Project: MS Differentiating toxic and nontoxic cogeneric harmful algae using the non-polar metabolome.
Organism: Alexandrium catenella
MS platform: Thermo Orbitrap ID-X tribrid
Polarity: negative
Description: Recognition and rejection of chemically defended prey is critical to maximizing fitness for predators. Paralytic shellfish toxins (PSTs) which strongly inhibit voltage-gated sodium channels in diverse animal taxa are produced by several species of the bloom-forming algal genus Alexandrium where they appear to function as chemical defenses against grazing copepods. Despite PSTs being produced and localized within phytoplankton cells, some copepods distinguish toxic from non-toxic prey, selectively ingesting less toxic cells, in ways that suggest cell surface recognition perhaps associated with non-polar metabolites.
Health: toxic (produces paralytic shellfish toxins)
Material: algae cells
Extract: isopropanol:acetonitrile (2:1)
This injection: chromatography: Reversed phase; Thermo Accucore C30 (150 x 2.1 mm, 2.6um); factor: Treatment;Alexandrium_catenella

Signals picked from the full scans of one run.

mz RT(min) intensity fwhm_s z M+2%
326.830 0.04 1.9e5 4 - -
336.859 0.05 3.4e5 4 - -
170.833 0.11 1.4e5 32 - -
225.897 0.11 9.3e4 6 - -
349.944 0.11 9.1e4 9 - -
168.836 0.11 8.9e4 32 - -
215.869 0.12 1.9e5 8 - -
207.837 0.12 1.5e5 13 - -
257.820 0.12 9.1e4 24 - -
205.840 0.13 1.5e5 11 - -
219.846 0.13 1.2e5 11 - -
217.866 0.14 1.2e5 10 - -
195.811 0.15 9.0e4 11 - -
197.808 0.16 1.2e5 11 - -
173.926 0.64 1.9e5 34 - -
212.911 0.66 2.2e5 14 - -
158.975 0.66 2.0e5 34 - -
209.834 0.68 4.0e5 2 - -
341.913 0.68 3.8e5 2 - -
339.916 0.68 3.4e5 2 - -
163.897 0.68 2.3e5 21 - -
219.846 0.68 1.7e5 2 - -
299.866 0.68 1.5e5 2 - -
297.869 0.68 1.5e5 2 - -
343.910 0.68 1.4e5 2 - -
221.843 0.68 1.2e5 2 - -
215.869 0.68 1.1e5 3 - -
165.894 0.68 8.9e4 13 - -
165.837 0.69 4.9e5 3 - -
157.863 0.69 4.8e5 2 - -
154.869 0.69 3.1e5 2 - -
156.866 0.69 2.3e5 2 - -
166.833 0.69 1.9e5 2 - -
436.126 0.70 1.8e5 8 - -
320.888 0.70 1.7e5 2 - -
204.792 0.70 9.3e4 2 - -
949.671 0.70 8.2e4 3 1 -
226.966 0.71 4.5e5 11 1 -
330.917 0.71 2.5e5 2 - -
345.130 0.71 2.4e5 11 - -
723.503 0.71 1.9e5 3 1 -
158.909 0.72 1.2e5 7 - -
400.902 0.72 9.5e4 5 - -
340.946 0.73 3.5e5 9 - -
454.927 0.73 2.5e5 9 1 50
163.002 0.73 1.6e5 8 - -
939.642 0.73 1.3e5 11 - -
276.954 0.73 1.2e5 11 - -
598.837 0.73 1.1e5 6 - -
512.886 0.73 1.0e5 6 1 89
462.896 0.73 1.0e5 7 - -
342.943 0.73 9.4e4 8 - -
438.803 0.73 8.7e4 3 - -
322.886 0.74 3.7e5 5 1 32
348.821 0.74 3.4e5 5 1 81
463.803 0.74 2.3e5 4 - -
394.079 0.74 1.7e5 8 - -
150.947 0.74 1.7e5 6 - -
274.964 0.74 1.7e5 5 - -
398.905 0.74 1.6e5 6 - -
302.828 0.74 1.6e5 4 - -
448.893 0.74 1.6e5 5 - -
604.871 0.74 1.5e5 6 1 77
502.857 0.74 1.5e5 6 1 98
173.435 0.74 1.4e5 6 - -
328.917 0.74 1.4e5 6 - -
274.896 0.74 1.2e5 5 - -
228.807 0.74 1.2e5 5 - -
486.855 0.74 1.2e5 5 - -
264.868 0.74 1.1e5 4 - -
290.957 0.74 1.1e5 6 - -
282.919 0.74 1.1e5 7 - -
388.943 0.74 1.1e5 6 - -
152.944 0.74 1.0e5 8 - -
403.929 0.74 9.9e4 6 - -
474.036 0.74 9.7e4 9 - -
464.894 0.74 9.6e4 6 - -
276.893 0.74 9.6e4 5 - -
362.844 0.74 8.9e4 6 - -
516.084 0.74 8.9e4 7 - -
313.858 0.74 8.8e4 5 - -
381.906 0.74 8.8e4 7 - -
226.904 0.74 8.8e4 4 - -
408.777 0.74 8.4e4 4 - -
538.822 0.74 8.2e4 6 - -
500.921 0.75 5.4e5 8 - -
257.897 0.75 5.0e5 6 - -
356.853 0.75 4.9e5 5 1 -
586.810 0.75 3.7e5 5 - -
237.839 0.75 3.6e5 4 - -
434.869 0.75 3.5e5 5 1 82
330.917 0.75 3.5e5 6 1 71
588.808 0.75 3.0e5 4 1 35
464.799 0.75 2.9e5 4 1 59
587.811 0.75 2.7e5 4 - -
494.886 0.75 2.7e5 6 1 16
584.813 0.75 2.7e5 4 - -
460.805 0.75 2.6e5 4 1 -
558.878 0.75 2.3e5 6 1 74
346.824 0.75 2.3e5 4 - -
388.876 0.75 2.2e5 4 1 74
424.840 0.75 2.2e5 4 1 101
476.826 0.75 2.0e5 4 1 -
314.854 0.75 1.9e5 5 - -
540.819 0.75 1.9e5 5 1 59
576.782 0.75 1.7e5 5 1 109
452.773 0.75 1.7e5 4 - -
286.822 0.75 1.7e5 4 - -
585.814 0.75 1.7e5 6 - -
298.849 0.75 1.6e5 5 1 63
224.907 0.75 1.6e5 6 - -
378.847 0.75 1.5e5 5 - -
326.920 0.75 1.5e5 7 - -
454.770 0.75 1.5e5 3 - -
548.851 0.75 1.5e5 6 1 105
492.829 0.75 1.5e5 4 1 106
290.817 0.75 1.4e5 4 - -
566.753 0.75 1.3e5 3 - -
530.790 0.75 1.3e5 4 - -
338.792 0.75 1.3e5 4 - -
318.735 0.75 1.2e5 3 - -
396.751 0.75 1.2e5 3 - -
347.824 0.75 1.2e5 4 - -
291.947 0.75 1.2e5 6 - -
532.788 0.75 1.1e5 5 - -
208.906 0.75 1.1e5 6 - -
444.742 0.75 1.1e5 4 - -
386.722 0.75 1.0e5 3 - -
167.937 0.75 1.0e5 8 - -
456.768 0.75 9.8e4 4 - -
450.776 0.75 9.4e4 3 - -
280.789 0.75 9.2e4 4 - -
486.794 0.75 8.5e4 4 - -
406.780 0.75 8.5e4 4 - -
269.892 0.76 4.7e5 5 1 76
462.802 0.76 4.1e5 4 - -
238.835 0.76 3.9e5 4 1 20
224.812 0.76 3.7e5 4 - -
493.890 0.76 3.7e5 6 - -
320.889 0.76 3.3e5 5 1 -
596.839 0.76 3.1e5 6 1 -
310.860 0.76 3.0e5 6 - -
359.850 0.76 2.8e5 6 - -
226.809 0.76 2.7e5 4 - -
222.969 0.76 2.5e5 7 - -
594.842 0.76 2.4e5 6 1 -
380.844 0.76 2.1e5 5 - -
222.815 0.76 2.0e5 4 - -
206.908 0.76 2.0e5 6 - -
273.887 0.76 1.8e5 3 - -
288.820 0.76 1.8e5 5 - -
154.970 0.76 1.7e5 5 - -
393.901 0.76 1.6e5 5 - -
320.732 0.76 1.5e5 4 - -
296.851 0.76 1.5e5 6 - -
300.831 0.76 1.4e5 6 - -
484.797 0.76 1.4e5 3 - -
217.938 0.76 1.4e5 6 - -
574.784 0.76 1.3e5 4 1 -
266.865 0.76 1.2e5 4 - -
340.789 0.76 1.1e5 4 - -
304.826 0.76 1.1e5 5 - -
428.835 0.76 1.0e5 5 - -
418.806 0.76 1.0e5 4 - -
352.815 0.76 1.0e5 5 - -
496.823 0.76 1.0e5 4 - -
184.868 0.76 9.9e4 6 - -
416.809 0.76 9.7e4 4 - -
192.959 0.76 9.3e4 7 - -
382.842 0.76 9.2e4 4 - -
223.816 0.76 9.1e4 4 - -
442.744 0.76 9.0e4 3 - -
528.793 0.76 9.0e4 4 1 -
773.410 0.76 9.0e4 7 - -
388.719 0.76 8.9e4 3 - -
940.646 0.76 8.8e4 11 - -
446.739 0.76 8.6e4 3 - -
380.905 0.77 4.7e5 7 - -
360.847 0.77 3.8e5 5 1 -
312.857 0.77 3.4e5 6 - -
152.973 0.77 2.0e5 6 - -
243.099 0.77 1.5e5 9 - -
438.864 0.77 1.5e5 6 - -
214.937 0.77 1.5e5 5 - -
159.905 0.77 1.5e5 8 - -
316.891 0.77 1.3e5 5 - -
311.861 0.77 1.2e5 4 - -
261.860 0.77 1.1e5 4 - -
225.813 0.77 1.1e5 3 - -
453.774 0.77 1.1e5 4 - -
531.791 0.77 9.9e4 4 - -
390.934 0.77 9.2e4 13 - -
220.932 0.77 8.4e4 5 - -
151.947 0.77 8.4e4 6 - -
201.951 0.77 8.2e4 6 - -
305.903 0.77 8.1e4 5 - -
289.949 0.78 4.2e5 6 1 -
165.940 0.78 3.3e5 7 - -
212.940 0.78 1.9e5 5 - -
318.889 0.78 1.7e5 5 - -
283.915 0.78 1.3e5 6 - -
182.870 0.78 1.3e5 6 - -
175.969 0.78 1.2e5 6 - -
275.960 0.78 1.2e5 9 - -
503.919 0.78 1.0e5 8 - -
599.838 0.78 8.7e4 4 - -
306.939 0.78 8.5e4 4 - -
209.949 0.78 1.3e5 4 - -
215.033 0.79 1.6e5 12 - -
714.477 0.79 1.4e5 13 - -
715.471 0.79 1.4e5 12 - -
336.949 0.79 8.2e4 7 - -
216.981 0.80 4.1e5 10 - -
237.044 0.80 4.0e5 8 - -
351.075 0.80 2.7e5 6 - -
501.921 0.80 2.3e5 8 - -
196.910 0.80 1.2e5 8 - -
258.062 0.80 1.1e5 6 - -
294.039 0.80 9.1e4 6 - -
168.038 0.80 9.0e4 4 - -
167.002 0.81 2.3e5 8 - -
502.918 0.81 2.3e5 8 - -
433.118 0.81 1.6e5 4 - -
257.945 0.81 1.1e5 6 - -
161.944 0.81 9.5e4 7 - -
434.196 0.81 9.3e4 8 - -
341.947 0.81 9.3e4 8 - -
297.135 0.82 5.1e5 8 1 -
264.052 0.82 2.9e5 5 - -
220.098 0.82 2.8e5 6 - -
379.116 0.82 2.3e5 7 - -
307.096 0.82 2.2e5 4 - -
415.138 0.82 2.1e5 6 - -
209.944 0.82 2.1e5 7 - -
310.070 0.82 2.0e5 6 - -
295.119 0.82 2.0e5 8 - -
421.128 0.82 1.9e5 5 - -
227.060 0.82 1.9e5 9 - -
393.122 0.82 1.8e5 4 - -
181.017 0.82 1.7e5 7 - -
466.186 0.82 1.6e5 7 - -
341.124 0.82 1.5e5 3 - -
724.506 0.82 1.5e5 8 - -
293.080 0.82 1.4e5 3 - -
487.307 0.82 1.3e5 8 - -
467.160 0.82 1.3e5 6 - -
332.150 0.82 1.2e5 4 - -
407.148 0.82 1.1e5 8 - -
375.122 0.82 1.1e5 7 - -
241.917 0.82 1.1e5 8 - -
333.111 0.82 1.0e5 6 - -
280.047 0.82 9.0e4 4 - -
403.117 0.82 8.5e4 6 - -
367.140 0.82 8.3e4 8 - -
595.260 0.82 8.2e4 6 - -
371.127 0.83 2.5e5 8 1 -
391.153 0.83 1.5e5 7 - -
483.180 0.83 1.5e5 8 - -
359.126 0.83 1.3e5 6 - -
193.916 0.83 1.3e5 7 - -
343.116 0.83 1.3e5 6 - -
266.044 0.83 1.3e5 7 - -
349.106 0.83 1.2e5 5 - -
377.137 0.83 1.1e5 8 - -
407.102 0.83 1.0e5 4 - -
253.109 0.83 9.3e4 9 - -
313.129 0.83 8.6e4 9 - -
204.792 0.83 8.5e4 7 - -
433.164 0.83 8.5e4 6 - -
365.137 0.83 8.4e4 4 - -
347.126 0.83 8.2e4 7 - -
173.030 0.84 3.4e5 11 - -
713.474 0.84 3.4e5 9 - -
192.067 0.84 2.1e5 7 - -
423.143 0.84 2.0e5 6 - -
373.142 0.84 1.8e5 7 - -
278.908 0.84 1.8e5 7 - -
279.124 0.84 1.6e5 7 - -
731.321 0.84 1.4e5 6 - -
370.151 0.84 1.4e5 6 - -
292.083 0.84 1.3e5 7 - -
451.138 0.84 1.2e5 7 - -
187.083 0.84 1.2e5 8 - -
429.169 0.84 1.1e5 8 - -
747.316 0.84 1.0e5 7 - -
425.159 0.84 9.8e4 3 - -
517.186 0.84 8.6e4 7 - -
216.049 0.84 8.2e4 6 - -
165.022 0.85 3.3e5 9 1 -
353.137 0.85 1.7e5 6 - -
387.158 0.85 1.5e5 8 - -
361.142 0.85 1.3e5 6 - -
779.305 0.85 1.2e5 8 - -
301.085 0.85 1.2e5 5 - -
335.150 0.85 1.2e5 9 - -
345.109 0.85 1.2e5 6 - -
407.112 0.85 1.2e5 5 - -
406.128 0.85 1.1e5 4 - -
369.111 0.85 1.0e5 6 - -
387.122 0.85 9.2e4 8 - -
335.127 0.85 8.9e4 8 - -
319.132 0.85 8.0e4 7 - -
158.846 0.86 2.0e5 7 - -
154.869 0.86 1.7e5 6 - -
381.132 0.86 1.6e5 8 - -
349.142 0.86 1.1e5 7 - -
161.842 0.86 9.5e4 8 - -
161.850 0.86 9.0e4 6 - -
164.927 0.86 8.9e4 8 - -
237.114 0.86 8.8e4 9 - -
303.101 0.86 8.3e4 6 - -
352.140 0.87 3.8e5 7 1 -
157.863 0.87 2.3e5 8 - -
431.171 0.87 1.7e5 3 1 -
421.143 0.87 1.7e5 5 - -
395.127 0.87 1.6e5 5 - -
419.148 0.87 1.5e5 6 - -
393.132 0.87 1.5e5 7 - -
715.326 0.87 1.2e5 6 - -
219.892 0.87 1.1e5 5 - -
457.157 0.87 1.0e5 7 - -
229.091 0.87 1.0e5 7 - -
291.124 0.87 1.0e5 8 - -
375.158 0.87 9.5e4 6 - -
421.200 0.87 9.1e4 5 - -
757.344 0.87 8.7e4 10 - -
477.191 0.87 8.4e4 7 - -
365.118 0.87 8.4e4 7 - -
663.354 0.87 8.3e4 14 - -
458.167 0.87 8.3e4 3 - -
363.121 0.88 2.8e5 6 - -
353.160 0.88 1.8e5 8 - -
297.869 0.88 1.8e5 7 - -
343.131 0.88 1.7e5 7 - -
293.140 0.88 1.6e5 8 - -
309.135 0.88 1.5e5 9 - -
331.095 0.88 1.4e5 8 - -
471.180 0.88 1.4e5 9 - -
343.139 0.88 1.2e5 8 - -
949.671 0.88 1.2e5 8 - -
507.157 0.88 1.1e5 8 - -
379.153 0.88 1.1e5 6 - -
405.169 0.88 9.4e4 7 - -
401.137 0.88 9.4e4 8 - -
385.142 0.88 8.9e4 8 - -
209.834 0.89 3.2e5 7 - -
200.999 0.89 2.5e5 8 - -
415.153 0.89 2.2e5 8 1 40
483.149 0.89 2.1e5 6 - -
509.165 0.89 2.0e5 7 1 -
467.188 0.89 1.6e5 7 - -
311.150 0.89 1.5e5 9 - -
337.166 0.89 1.5e5 7 - -
299.866 0.89 1.4e5 8 - -
239.761 0.89 1.4e5 6 - -
243.756 0.89 1.3e5 5 - -
341.160 0.89 1.2e5 6 - -
509.154 0.89 1.1e5 6 - -
275.129 0.89 1.1e5 9 - -
241.758 0.89 1.1e5 6 - -
187.098 0.89 1.1e5 7 - -
301.145 0.89 1.1e5 9 - -
273.125 0.89 1.0e5 7 - -
357.155 0.89 9.4e4 9 - -
365.160 0.89 9.2e4 9 - -
535.152 0.89 8.8e4 7 - -
355.140 0.89 8.6e4 9 - -
255.124 0.89 8.5e4 9 - -
163.847 0.89 8.4e4 6 - -
463.211 0.89 8.3e4 5 - -
405.156 0.89 8.3e4 7 - -
213.113 0.89 8.2e4 7 - -
393.155 0.89 8.2e4 8 - -
449.195 0.89 8.1e4 8 - -
359.150 0.90 3.8e5 7 1 -
723.503 0.90 3.5e5 9 - -
195.103 0.90 1.8e5 7 - -
403.153 0.90 1.8e5 8 - -
421.164 0.90 1.6e5 8 - -
164.839 0.90 1.6e5 7 - -
156.866 0.90 1.5e5 6 - -
203.799 0.90 1.3e5 6 - -
351.145 0.90 1.3e5 8 - -
220.054 0.90 1.2e5 5 - -
1586.012 0.90 1.2e5 6 1 60
160.983 0.90 1.2e5 9 - -
379.176 0.90 1.0e5 8 - -
457.164 0.90 8.5e4 9 - -
453.190 0.90 8.4e4 4 - -
355.131 0.90 8.4e4 8 - -
241.759 0.90 8.3e4 5 - -
373.124 0.90 8.0e4 6 - -
215.869 0.90 8.0e4 9 - -
385.166 0.90 5.4e5 8 - -
288.937 0.90 4.1e5 13 - -
661.338 0.90 3.5e5 18 1 -
423.143 0.90 1.7e5 2 - -
439.174 0.90 1.6e5 7 - -
162.842 0.90 1.5e5 8 - -
677.333 0.90 1.5e5 12 1 -
